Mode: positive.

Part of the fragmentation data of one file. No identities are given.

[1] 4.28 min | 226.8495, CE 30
'90.9767': 100
'158.9640': 31
'226.8490': 6

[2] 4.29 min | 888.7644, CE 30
'158.9642': 46
'208.8908': 10
'216.9229': 57
'218.9194': 45
'226.8358': 17
'226.8526': 100
'226.9514': 76
'344.8655': 11
'352.8979': 10
'616.8162': 36
'624.8466': 11
'684.8029': 59
'752.7910': 68
'820.7781': 12

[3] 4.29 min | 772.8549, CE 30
'90.9767': 85
'158.9641': 54
'226.8408': 18
'226.8447': 29
'226.8493': 37
'226.8542': 44
'226.8568': 27
'226.8597': 14
'226.9514': 100
'228.9557': 35
'430.9139': 13
'432.9182': 14
'498.9009': 17
'500.9057': 26
'566.8881': 10
'568.8928': 25
'636.8807': 22
'704.8667': 10

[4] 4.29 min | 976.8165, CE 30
'158.9641': 47
'226.8405': 14
'226.8455': 32
'226.8499': 46
'226.8533': 29
'226.8566': 27
'226.8615': 8
'226.9514': 100
'227.9549': 10
'228.9557': 18
'362.9264': 19
'364.9307': 8
'430.9139': 10
'702.8627': 13
'703.8666': 9
'704.8678': 30
'772.8553': 17
'840.8416': 21

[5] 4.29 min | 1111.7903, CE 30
'158.9641': 51
'226.8421': 15
'226.8452': 20
'226.8494': 28
'226.8518': 19
'226.8559': 18
'226.9514': 100
'227.9548': 15
'362.9263': 34
'430.9136': 22
'702.8632': 14
'770.8508': 13
'838.8375': 29
'839.8405': 23
'906.8241': 17
'907.8279': 15
'974.8129': 12
'975.8140': 15

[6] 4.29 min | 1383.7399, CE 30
'158.9642': 45
'226.8404': 9
'226.8430': 12
'226.8495': 11
'226.8585': 8
'226.9514': 100
'362.9263': 40
'430.9137': 45
'498.9014': 11
'566.8882': 9
'974.8127': 12
'1042.7998': 14
'1110.7875': 29
'1111.7906': 10
'1178.7751': 22
'1179.7777': 7
'1246.7620': 21
'1247.7646': 10

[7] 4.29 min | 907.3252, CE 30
'158.9641': 45
'226.8458': 5
'226.8533': 4
'226.9513': 100
'294.9389': 5
'362.9263': 17
'430.9136': 12
'498.9011': 11
'566.8882': 12
'634.8759': 29
'702.8631': 24
'770.8505': 21
'838.8373': 5

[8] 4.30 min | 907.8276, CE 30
'158.9641': 45
'226.8422': 14
'226.8454': 18
'226.8490': 23
'226.8528': 21
'226.8553': 15
'226.8584': 8
'226.9514': 100
'227.9548': 19
'362.9263': 18
'430.9137': 14
'498.9011': 8
'566.8882': 8
'634.8760': 11
'635.8794': 16
'702.8630': 9
'703.8667': 16
'771.8540': 15

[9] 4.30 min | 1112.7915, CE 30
'158.9641': 48
'226.8376': 16
'226.8394': 22
'226.8422': 32
'226.8459': 45
'226.8493': 67
'226.8541': 46
'226.8587': 30
'226.9514': 100
'227.9550': 13
'228.9559': 14
'362.9265': 28
'430.9135': 16
'772.8549': 12
'838.8381': 13
'840.8428': 33
'908.8301': 18
'976.8170': 19

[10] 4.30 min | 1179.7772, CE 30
'158.9641': 46
'226.8434': 17
'226.8463': 21
'226.8495': 19
'226.8522': 18
'226.8558': 13
'226.9514': 100
'227.9549': 10
'362.9263': 35
'430.9135': 27
'431.9171': 8
'770.8503': 14
'838.8373': 12
'906.8244': 23
'907.8278': 18
'974.8126': 9
'975.8149': 10
'1043.8019': 14

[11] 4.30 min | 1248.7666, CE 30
'158.9641': 46
'226.8408': 40
'226.8445': 55
'226.8495': 69
'226.8549': 11
'226.8590': 32
'226.8617': 17
'226.9514': 100
'227.9549': 12
'228.9557': 12
'362.9263': 38
'430.9137': 25
'975.8117': 11
'976.8163': 23
'1043.8018': 11
'1044.8025': 15
'1111.7886': 10
'1112.7914': 18

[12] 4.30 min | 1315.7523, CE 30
'158.9642': 44
'226.8397': 10
'226.8436': 13
'226.8493': 17
'226.8524': 9
'226.8555': 11
'226.8593': 8
'226.9514': 100
'362.9264': 37
'430.9137': 36
'906.8252': 16
'974.8129': 12
'1042.8000': 28
'1043.8026': 13
'1110.7871': 20
'1111.7903': 11
'1178.7748': 15
'1179.7780': 12

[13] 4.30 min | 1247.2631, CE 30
'158.9642': 43
'226.8461': 21
'226.8493': 5
'226.9513': 100
'294.9392': 6
'362.9262': 43
'430.9135': 39
'498.9002': 8
'566.8878': 4
'702.8643': 7
'770.8495': 7
'838.8372': 19
'906.8247': 17
'974.8121': 38
'1042.7988': 25
'1076.7949': 8
'1110.7872': 26
'1178.7736': 8

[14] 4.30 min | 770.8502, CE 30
'90.9767': 66
'158.9641': 43
'226.8407': 8
'226.8445': 11
'226.8491': 14
'226.8526': 13
'226.8570': 9
'226.9514': 100
'362.9263': 12
'430.9137': 20
'498.9011': 36
'566.8884': 27
'634.8760': 22
'702.8635': 9

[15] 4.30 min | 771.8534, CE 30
'90.9767': 83
'158.9640': 52
'159.9674': 9
'226.8434': 11
'226.8463': 18
'226.8492': 28
'226.8528': 24
'226.8569': 10
'226.9513': 100
'227.9548': 30
'362.9262': 15
'430.9138': 17
'431.9170': 12
'498.9012': 17
'499.9045': 25
'566.8881': 10
'567.8917': 20
'635.8795': 19

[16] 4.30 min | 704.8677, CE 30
'90.9767': 100
'92.9810': 10
'158.9640': 54
'160.9683': 14
'226.8407': 20
'226.8439': 26
'226.8464': 32
'226.8494': 40
'226.8539': 40
'226.8574': 19
'226.9514': 99
'227.9548': 11
'228.9557': 41
'362.9264': 10
'430.9137': 37
'432.9181': 53
'500.9056': 18
'568.8932': 30

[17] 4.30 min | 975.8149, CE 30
'158.9641': 51
'160.0369': 6
'226.8456': 16
'226.8490': 19
'226.8538': 14
'226.8568': 7
'226.9514': 100
'227.9548': 19
'362.9263': 24
'363.9297': 6
'430.9135': 19
'566.8885': 9
'702.8632': 16
'703.8668': 20
'770.8506': 9
'771.8539': 12
'838.8380': 6
'839.8403': 14

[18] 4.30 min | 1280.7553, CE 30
'158.9638': 33
'226.8495': 67
'226.9513': 100
'362.9271': 24
'430.9139': 25
'702.8642': 16
'1008.8039': 17
'1042.7977': 23
'1076.7925': 19
'1110.7881': 26
'1144.7808': 26
'1178.7793': 19
'1212.7655': 16

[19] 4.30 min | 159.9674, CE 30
'88.0758': 12
'116.0470': 100

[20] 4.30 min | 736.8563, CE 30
'90.9767': 71
'158.9640': 49
'226.8390': 6
'226.8433': 21
'226.8490': 32
'226.8537': 21
'226.8593': 8
'226.9513': 100
'294.9389': 5
'362.9263': 22
'430.9137': 21
'498.9010': 7
'566.8892': 8
'634.8762': 6
'702.8635': 8

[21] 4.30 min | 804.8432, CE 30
'90.9768': 55
'158.9641': 48
'226.8389': 10
'226.8414': 18
'226.8493': 15
'226.8556': 26
'226.8578': 15
'226.9514': 100
'261.0938': 4
'294.9390': 5
'362.9264': 28
'430.9138': 24
'498.9011': 6
'566.8895': 7
'634.8765': 8
'702.8636': 7
'770.8480': 7

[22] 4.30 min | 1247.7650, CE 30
'158.9641': 47
'226.8425': 12
'226.8490': 16
'226.8522': 12
'226.8556': 14
'226.9514': 100
'227.9548': 8
'362.9262': 34
'430.9135': 28
'838.8375': 15
'906.8251': 13
'974.8123': 20
'975.8154': 17
'1042.7994': 14
'1043.8011': 13
'1077.2953': 9
'1110.7870': 13
'1111.7899': 14

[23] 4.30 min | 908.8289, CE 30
'158.9641': 50
'226.8393': 11
'226.8417': 16
'226.8449': 19
'226.8490': 34
'226.8542': 26
'226.8584': 14
'226.9514': 100
'227.9549': 10
'228.9557': 22
'362.9264': 15
'364.9309': 7
'566.8878': 9
'568.8926': 9
'634.8760': 10
'636.8802': 25
'704.8678': 26
'772.8555': 23

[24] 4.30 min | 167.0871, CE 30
'101.1154': 3
'121.0842': 1
'167.0874': 100

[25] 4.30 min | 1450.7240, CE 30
'158.9642': 39
'226.8401': 12
'226.8429': 14
'226.8456': 18
'226.8504': 20
'226.8545': 18
'226.8564': 14
'226.8589': 11
'226.9514': 100
'362.9263': 40
'430.9136': 58
'498.9010': 17
'1042.7998': 18
'1110.7875': 19
'1178.7745': 44
'1246.7620': 32
'1314.7494': 36
'1382.7363': 11

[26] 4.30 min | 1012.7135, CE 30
'158.9642': 27
'206.8934': 13
'216.9227': 100
'226.8401': 26
'226.8560': 46
'226.9515': 47
'342.8690': 27
'352.8975': 17
'400.8275': 14
'410.8560': 32
'420.8849': 7
'672.7763': 11
'740.7650': 47
'750.7942': 21
'808.7518': 47
'818.7819': 8
'876.7391': 50
'944.7186': 12

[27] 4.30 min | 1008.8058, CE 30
'158.9642': 50
'226.8278': 5
'226.8373': 13
'226.8495': 52
'226.8540': 43
'226.9515': 100
'362.9263': 24
'430.9138': 30
'498.9007': 10
'566.8882': 9
'634.8762': 6
'702.8655': 5
'770.8506': 6
'838.8378': 9
'872.8326': 10
'906.8236': 11
'974.8107': 5

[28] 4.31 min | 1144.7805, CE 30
'158.9642': 32
'226.8253': 12
'226.8360': 13
'226.8528': 100
'226.9516': 77
'362.9261': 17
'430.9141': 24
'498.9007': 11
'566.8901': 12
'634.8757': 11
'906.8268': 15
'940.8232': 16
'974.8137': 19
'1008.8065': 15
'1042.7991': 13

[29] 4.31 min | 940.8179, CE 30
'158.9640': 49
'226.8397': 14
'226.8433': 79
'226.8556': 28
'226.8607': 30
'226.8725': 10
'226.9514': 100
'362.9265': 24
'430.9133': 30
'498.8998': 13
'566.8875': 9

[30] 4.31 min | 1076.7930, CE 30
'158.9641': 30
'226.8445': 16
'226.8492': 100
'226.9513': 67
'362.9261': 19
'430.9137': 24
'566.8887': 13
'838.8408': 7
'906.8236': 16
'940.8179': 11
'974.8099': 8
